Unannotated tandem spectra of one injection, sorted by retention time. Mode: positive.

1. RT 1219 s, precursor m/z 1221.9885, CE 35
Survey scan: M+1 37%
1091.1833:9% / 1090.1755:100% / 989.9363:34% / 977.9420:29% / 889.8910:16% / 778.1494:8% / 767.0548:4% / 667.0471:4% / 415.7202:7%

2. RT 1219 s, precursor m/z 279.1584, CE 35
267.8277:4% / 266.7944:4% / 260.9926:6% / 243.1385:3% / 237.7679:16% / 235.1812:2% / 232.9011:4% / 220.8651:4% / 217.0294:1% / 204.8508:100% / 201.1460:2% / 166.9236:18% / 149.0558:16% / 146.9011:2%

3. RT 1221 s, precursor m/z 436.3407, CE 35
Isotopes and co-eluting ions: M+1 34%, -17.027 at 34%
422.0698:3% / 418.1376:3% / 395.0110:3% / 391.1051:100% / 389.8910:7% / 278.9054:3%

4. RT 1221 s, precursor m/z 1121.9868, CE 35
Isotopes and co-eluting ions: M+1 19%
991.1365:32% / 990.0531:100% / 970.2728:17% / 890.2300:71% / 878.7878:18% / 878.0975:45% / 857.9880:13% / 778.1165:40% / 766.1833:23% / 725.8268:5% / 678.1675:11% / 661.1928:3% / 655.1238:10% / 646.0653:8%

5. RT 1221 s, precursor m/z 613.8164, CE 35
595.9255:36% / 590.9399:72% / 571.0855:100% / 569.5922:19% / 535.0551:76% / 357.2271:33% / 343.2774:17%

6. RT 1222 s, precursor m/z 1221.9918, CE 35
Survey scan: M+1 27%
1091.1614:19% / 1090.0377:100% / 991.1874:10% / 990.0780:62% / 979.0292:7% / 978.1073:17% / 958.2999:5% / 890.1453:14% / 879.0792:8% / 878.1161:19% / 867.0392:5% / 778.0992:10% / 767.2761:6% / 758.1919:6%

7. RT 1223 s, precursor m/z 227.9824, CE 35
210.0527:7% / 199.8454:1% / 186.9454:100% / 169.1805:3% / 150.0969:3% / 130.0482:3%

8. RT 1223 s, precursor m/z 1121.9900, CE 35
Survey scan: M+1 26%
1043.9517:3% / 991.0496:27% / 990.0835:100% / 891.3307:5% / 890.3885:41% / 879.1565:6% / 878.0717:18% / 790.1073:7% / 779.4579:3% / 777.8433:17% / 766.1862:11% / 666.2262:4% / 658.4590:7% / 471.3860:3%

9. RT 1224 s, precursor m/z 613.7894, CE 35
605.7235:28% / 600.3206:66% / 596.7874:28% / 595.7872:60% / 590.3022:31% / 558.0724:9% / 551.7216:100% / 358.2938:14%

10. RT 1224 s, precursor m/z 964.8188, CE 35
907.3859:47% / 855.4980:83% / 736.9052:100%

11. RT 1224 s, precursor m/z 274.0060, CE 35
264.7724:20% / 257.2479:33% / 256.1580:100% / 233.0478:22% / 230.2803:23% / 213.1646:13% / 196.8951:25% / 135.1636:16%

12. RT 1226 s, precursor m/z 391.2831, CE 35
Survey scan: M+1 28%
371.9566:5% / 350.7582:6% / 279.9142:72% / 260.9713:3% / 260.1190:3% / 168.1409:3% / 166.9053:33% / 149.9527:49% / 148.9505:100%

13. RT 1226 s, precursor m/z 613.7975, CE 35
583.3130:68% / 581.3494:100% / 579.0679:34% / 577.6840:72% / 571.8778:34% / 568.7708:43% / 455.8985:63%

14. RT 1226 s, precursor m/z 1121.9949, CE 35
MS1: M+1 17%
991.4449:8% / 990.2319:100% / 989.6287:16% / 970.0419:15% / 889.9369:31% / 879.2290:16% / 878.2366:27% / 790.2567:4% / 778.9884:10% / 778.2183:6% / 766.0574:19% / 757.8840:9% / 678.3640:7% / 514.2996:5%

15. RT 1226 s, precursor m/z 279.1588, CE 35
204.9221:100% / 203.3372:2% / 191.0079:4% / 149.0176:24%

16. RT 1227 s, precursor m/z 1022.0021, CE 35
891.0344:12% / 890.1031:100% / 791.2194:7% / 790.1289:6% / 778.9332:22% / 778.0801:58% / 690.4387:3% / 680.3823:3% / 679.1486:3% / 678.2239:8% / 667.0967:3% / 666.0824:12% / 568.1200:2% / 475.3129:2%

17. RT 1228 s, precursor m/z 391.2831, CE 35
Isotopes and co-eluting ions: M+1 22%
352.1389:4% / 280.1120:14% / 279.3430:32% / 260.2787:14% / 258.1304:3% / 193.0869:4% / 150.0012:57% / 148.9205:100%

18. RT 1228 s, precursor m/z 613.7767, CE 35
595.0782:100% / 573.3073:9% / 560.7026:27% / 476.8314:19%

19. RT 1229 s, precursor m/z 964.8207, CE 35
951.4539:80% / 935.9576:65% / 932.9066:100% / 904.4435:45%

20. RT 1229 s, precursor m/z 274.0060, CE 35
257.0164:25% / 256.0015:17% / 255.1621:27% / 250.9814:6% / 244.0502:21% / 232.9552:100% / 228.0872:23% / 165.0982:9%

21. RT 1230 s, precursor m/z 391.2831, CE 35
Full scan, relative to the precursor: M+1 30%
375.1517:3% / 373.8938:6% / 370.8994:8% / 356.9943:3% / 351.1583:4% / 346.4243:5% / 279.9724:34% / 279.0321:28% / 259.8215:4% / 167.8848:22% / 167.1039:14% / 149.9293:36% / 149.0336:100% / 113.9394:5%

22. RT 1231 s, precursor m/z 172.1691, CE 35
154.0704:24% / 143.9885:7% / 130.8727:100% / 130.0930:12% / 116.0814:13%

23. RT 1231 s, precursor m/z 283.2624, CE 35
265.2438:100% / 247.2049:44% / 237.0044:4% / 227.0204:4% / 213.1222:6% / 199.2286:8% / 176.8858:7% / 170.8394:6% / 165.0316:5% / 163.0754:10% / 142.9750:5% / 135.0934:5% / 132.9826:5% / 108.9542:5%

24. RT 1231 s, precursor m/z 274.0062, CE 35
256.2166:100% / 252.1860:70% / 228.0599:74% / 227.0085:75%

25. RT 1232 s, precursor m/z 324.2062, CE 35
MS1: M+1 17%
268.1689:100% / 212.1352:3%

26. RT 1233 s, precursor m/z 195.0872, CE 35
176.9577:4% / 162.9512:2% / 151.0327:2% / 139.1277:2% / 137.9361:100% / 132.8316:4% / 109.9579:2% / 88.9167:2%

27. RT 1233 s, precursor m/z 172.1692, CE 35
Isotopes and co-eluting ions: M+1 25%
154.9219:2% / 153.9996:27% / 130.8416:100% / 125.9379:2% / 116.0915:2% / 112.8827:3% / 111.9668:5% / 71.9569:1%

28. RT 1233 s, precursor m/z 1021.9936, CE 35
955.8394:2% / 891.2677:10% / 890.0723:100% / 779.0356:10% / 778.1093:9% / 758.2955:3% / 737.3901:9% / 678.2390:9% / 666.3767:15% / 566.2260:4% / 471.1946:8%

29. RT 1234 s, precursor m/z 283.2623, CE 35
271.7906:7% / 266.2639:6% / 265.1358:100% / 247.2117:26% / 236.9803:5% / 213.0835:5% / 191.0874:4% / 169.0654:7% / 163.1646:6% / 149.1486:9% / 135.1190:11% / 107.0552:4% / 95.1055:5% / 80.8866:7%

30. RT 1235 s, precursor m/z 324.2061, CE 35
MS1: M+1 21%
268.2097:100% / 212.1402:3%

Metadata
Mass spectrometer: LTQ-FT (Thermo Fisher Scientific)
Run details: blank or medium control
Data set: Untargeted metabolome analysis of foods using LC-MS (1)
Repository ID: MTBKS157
